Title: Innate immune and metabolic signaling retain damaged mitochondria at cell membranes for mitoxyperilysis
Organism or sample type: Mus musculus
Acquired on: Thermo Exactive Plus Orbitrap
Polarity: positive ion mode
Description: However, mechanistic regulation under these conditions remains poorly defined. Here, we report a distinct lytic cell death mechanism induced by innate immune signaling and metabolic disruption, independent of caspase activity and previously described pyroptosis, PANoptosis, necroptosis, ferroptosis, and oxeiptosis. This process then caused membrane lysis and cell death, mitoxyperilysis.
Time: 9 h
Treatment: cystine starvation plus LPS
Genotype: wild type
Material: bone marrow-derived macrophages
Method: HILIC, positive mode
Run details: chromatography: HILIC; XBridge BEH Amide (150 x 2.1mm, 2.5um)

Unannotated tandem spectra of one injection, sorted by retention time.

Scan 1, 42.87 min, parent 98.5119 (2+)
Large | 87.004 96.009 113.964 131.974
Medium | 56.965 57.045 72.937 77.999 81.045 90.948 116.986

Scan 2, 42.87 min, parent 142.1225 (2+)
Large | 55.055 57.070 118.967
Medium | 59.061 60.045 83.085 101.096 142.123

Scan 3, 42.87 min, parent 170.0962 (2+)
Large | 111.092 170.096
Medium | 59.061 68.050 70.065

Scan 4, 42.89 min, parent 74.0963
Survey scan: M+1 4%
Large | 74.096
Small | 57.034

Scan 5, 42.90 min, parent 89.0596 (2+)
Large | 58.029 72.937 87.004 89.060
Medium | 71.068 72.044 72.081 75.496 77.999 90.948 108.958
Small | 50.424 53.863 56.127 61.471 66.976 67.666 84.501 93.705 96.009 107.070

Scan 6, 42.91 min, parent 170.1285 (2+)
Large | 111.092
Medium | 59.061 68.050 70.065 170.129

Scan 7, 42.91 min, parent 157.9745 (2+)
Large | 116.972 152.969
Medium | 57.935 93.956 131.995 134.959 170.980
Small | 75.945 175.985

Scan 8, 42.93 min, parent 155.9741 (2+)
Large | 70.958 111.984 132.958 150.969
Medium | 72.937 88.968 129.995 155.974 173.985
Small | 90.948

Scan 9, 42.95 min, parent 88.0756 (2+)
Large | 70.065 88.076
Small | 71.049 72.998

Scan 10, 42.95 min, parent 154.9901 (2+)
Large | 72.937 90.948 113.964 131.961 131.974 149.972 149.985
Medium | 67.054 69.961 108.958 109.101 167.982

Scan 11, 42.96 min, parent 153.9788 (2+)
Large | 68.963 109.989 130.963 148.973
Medium | 70.942 86.973 88.952 128.000 153.979 171.989

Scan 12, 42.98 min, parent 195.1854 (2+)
Large | 195.186
Medium | 109.989 130.963 148.973 153.979 171.989
Small | 68.963 128.000 139.123 177.139

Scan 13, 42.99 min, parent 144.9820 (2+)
Large | 121.966
Medium | 57.070 62.929
Small | 89.060

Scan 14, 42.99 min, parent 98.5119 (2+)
Large | 87.004 96.009 113.964 131.974
Medium | 56.965 57.045 81.045 90.948 108.958 116.986
Small | 77.999

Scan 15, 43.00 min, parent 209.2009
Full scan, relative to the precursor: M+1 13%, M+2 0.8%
Large | 209.201
Small | 191.154

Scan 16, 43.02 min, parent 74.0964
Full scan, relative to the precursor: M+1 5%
Large | 74.096
Small | 57.034

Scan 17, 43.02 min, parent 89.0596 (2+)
Large | 58.029 87.004 89.060
Medium | 71.069 72.044 72.937 90.948 108.958
Small | 52.335 55.747 56.582 74.796 74.998 75.496 75.951 92.205 96.009

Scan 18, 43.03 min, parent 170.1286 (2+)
Large | 111.092
Medium | 59.061 68.050 70.065 170.129

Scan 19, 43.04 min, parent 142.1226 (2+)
Large | 55.055 57.070 118.967 142.123
Medium | 59.061 59.930 60.045 83.086

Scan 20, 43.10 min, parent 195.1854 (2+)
Large | 195.186
Medium | 109.989 130.963 148.974 153.979 171.989
Small | 68.963 86.973 128.000 139.123

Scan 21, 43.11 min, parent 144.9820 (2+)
Large | 121.966
Medium | 62.929
Small | 103.955

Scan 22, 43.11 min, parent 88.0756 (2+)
Large | 70.065 88.076
Small | 71.049 72.998 86.006

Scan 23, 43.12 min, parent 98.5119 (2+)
Large | 87.004 113.964 131.974
Medium | 56.965 57.045 72.937 77.999 90.948 96.009 108.958
Small | 116.986

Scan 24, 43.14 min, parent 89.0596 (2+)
Large | 58.029 87.004 89.060
Medium | 71.069 72.044 72.081 72.937 90.948 108.958
Small | 52.644 63.671 74.998 75.496 79.005 96.009 107.098 109.668

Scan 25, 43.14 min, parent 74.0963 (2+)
Large | 74.096
Small | 56.050 57.034

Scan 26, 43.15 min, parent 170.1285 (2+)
Large | 111.092
Medium | 59.061 68.050 70.065 170.129
Small | 92.049 112.076

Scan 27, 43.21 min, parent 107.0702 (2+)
Large | 89.060
Medium | 63.044

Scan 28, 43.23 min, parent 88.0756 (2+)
Large | 70.065 88.076
Small | 71.049 72.998

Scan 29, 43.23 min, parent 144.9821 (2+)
Large | 121.966
Medium | 57.070 62.929 89.060
Small | 103.955

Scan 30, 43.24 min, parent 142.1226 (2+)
Large | 55.055 57.070 118.967
Medium | 59.061 83.085 101.096 142.123

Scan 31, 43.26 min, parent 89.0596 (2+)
Large | 58.029 87.004 89.060
Medium | 71.069 72.044 72.937 75.496 96.009 108.958
Small | 54.099 77.999 78.307 85.970 86.758 90.827 90.948 91.838 96.555 99.797 99.948 102.244 104.664

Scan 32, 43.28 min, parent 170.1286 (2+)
Large | 111.092
Medium | 59.061 68.050 70.065 170.129
Small | 92.049 93.057 112.076

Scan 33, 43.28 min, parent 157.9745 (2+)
Large | 116.972 152.969
Medium | 57.935 93.956 131.995 134.959 170.980

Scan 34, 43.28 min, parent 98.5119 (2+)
Large | 87.004 113.964 131.974
Medium | 57.045 77.999 81.045 90.948
Small | 72.937

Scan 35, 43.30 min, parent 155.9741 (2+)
Large | 70.958 111.984 132.958 150.969
Medium | 72.937 88.968 90.948 129.995 155.974 173.985

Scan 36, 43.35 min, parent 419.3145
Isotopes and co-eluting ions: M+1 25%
Large | 57.070 71.086 85.101 149.023

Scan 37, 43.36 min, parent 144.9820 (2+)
Large | 121.966
Medium | 57.070 62.929 89.060
Small | 103.956

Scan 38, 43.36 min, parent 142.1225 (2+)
Large | 55.055 57.070 118.967
Medium | 59.061 60.045 83.085 100.087 101.096 142.123

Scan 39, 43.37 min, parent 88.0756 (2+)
Large | 70.065 88.076
Small | 60.045 71.049 72.998

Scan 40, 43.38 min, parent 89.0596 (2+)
Large | 58.029 87.004 89.060
Medium | 72.044 72.937 84.501 90.948 108.958
Small | 54.971 57.657 58.202 60.018 71.068 71.756 74.857 80.768 83.484 97.438 104.169

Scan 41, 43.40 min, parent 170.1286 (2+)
Large | 111.092
Medium | 59.061 68.049 70.065 170.129
Small | 92.049 93.057

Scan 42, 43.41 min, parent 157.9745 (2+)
Large | 116.972 152.969
Medium | 57.935 93.956 131.995 134.958 170.980 175.985
Small | 98.961

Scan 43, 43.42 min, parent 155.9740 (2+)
Large | 70.958 111.984 132.958 150.969
Medium | 72.937 88.968 90.948 129.995 155.974 173.985

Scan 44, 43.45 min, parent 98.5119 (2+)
Large | 57.045 81.045 87.004 113.964 131.974
Medium | 54.034 55.935 56.965 65.725 72.937 77.999 90.948 96.009 108.958 175.682 177.153 194.122
Small | 75.496 77.082 81.805 89.900 92.390

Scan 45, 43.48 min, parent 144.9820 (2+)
Large | 121.966
Medium | 57.070 62.929 89.060

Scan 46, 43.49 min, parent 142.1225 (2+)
Large | 55.055 57.070 118.967
Medium | 59.061 60.045 83.085 101.096 114.091 142.123

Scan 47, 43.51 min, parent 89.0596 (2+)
Large | 58.029 87.004 89.060
Medium | 72.044 72.081 72.937 90.948 96.009 108.958
Small | 57.209 67.002 68.477 74.998 77.999 78.173 78.315 86.505 91.702 99.948

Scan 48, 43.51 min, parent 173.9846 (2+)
Large | 111.984 129.995 131.974 132.958 149.985 150.969 155.974 173.985
Medium | 70.958 72.937 88.968 191.995
Small | 90.948

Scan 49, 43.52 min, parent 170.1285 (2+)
Large | 111.092
Medium | 59.061 68.050 70.065 92.049 93.057 170.129

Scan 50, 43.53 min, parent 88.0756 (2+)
Large | 70.065 88.076
Small | 60.045 71.049 72.998

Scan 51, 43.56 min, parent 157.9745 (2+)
Large | 116.972 152.969
Medium | 57.935 93.956 131.995 134.959 170.980
Small | 75.945 175.985

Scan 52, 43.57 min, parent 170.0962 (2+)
Large | 111.092 170.096
Medium | 59.061 68.050 70.065 93.057
Small | 92.049

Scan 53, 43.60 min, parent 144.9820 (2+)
Large | 121.966
Medium | 62.929
Small | 89.060

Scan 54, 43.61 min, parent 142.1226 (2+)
Large | 55.055 57.070
Medium | 60.045 83.085 101.096 118.967 142.123

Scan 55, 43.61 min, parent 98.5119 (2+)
Large | 81.045 87.004 113.964 131.974
Medium | 56.965 57.045 90.948 108.958
Small | 51.825 75.496 84.331 96.009 160.304 182.498

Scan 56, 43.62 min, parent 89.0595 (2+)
Large | 87.004 89.060
Medium | 58.029 72.044 72.937 90.948
Small | 53.781 55.054 64.737 66.743 71.068 72.081 77.088 77.367 78.992 79.370 83.615 84.488 84.652 95.491 96.009 108.958

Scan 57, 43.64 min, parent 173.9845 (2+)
Large | 111.984 129.995 131.974 132.958 149.985 150.969 155.974 173.985
Medium | 70.958 72.937 88.968 90.948 191.995

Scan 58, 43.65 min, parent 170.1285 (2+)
Large | 111.092
Medium | 59.061 68.050 70.065 170.129
Small | 92.049 112.076

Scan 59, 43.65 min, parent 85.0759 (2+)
Large | 85.076
Medium | 53.007 54.315 58.065 58.792 60.486 68.050 72.585 75.956 89.081 96.326 98.881 100.762
Small | 50.497

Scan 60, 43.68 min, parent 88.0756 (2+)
Large | 70.065 88.076
Small | 60.045 71.049 72.998

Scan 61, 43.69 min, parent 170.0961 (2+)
Large | 111.092 170.096
Medium | 59.061 68.050 70.065
Small | 92.049 93.057

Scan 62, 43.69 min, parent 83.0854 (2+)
Large | 55.055
Medium | 56.050 83.086

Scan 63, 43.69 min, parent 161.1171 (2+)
Large | 87.044
Medium | 57.070 71.931 79.926 86.954 107.220 118.967 119.086 120.406 128.244 130.341 134.990 149.601
Small | 53.704 55.055 56.961 69.739 79.319 94.867 98.161 105.516 159.195
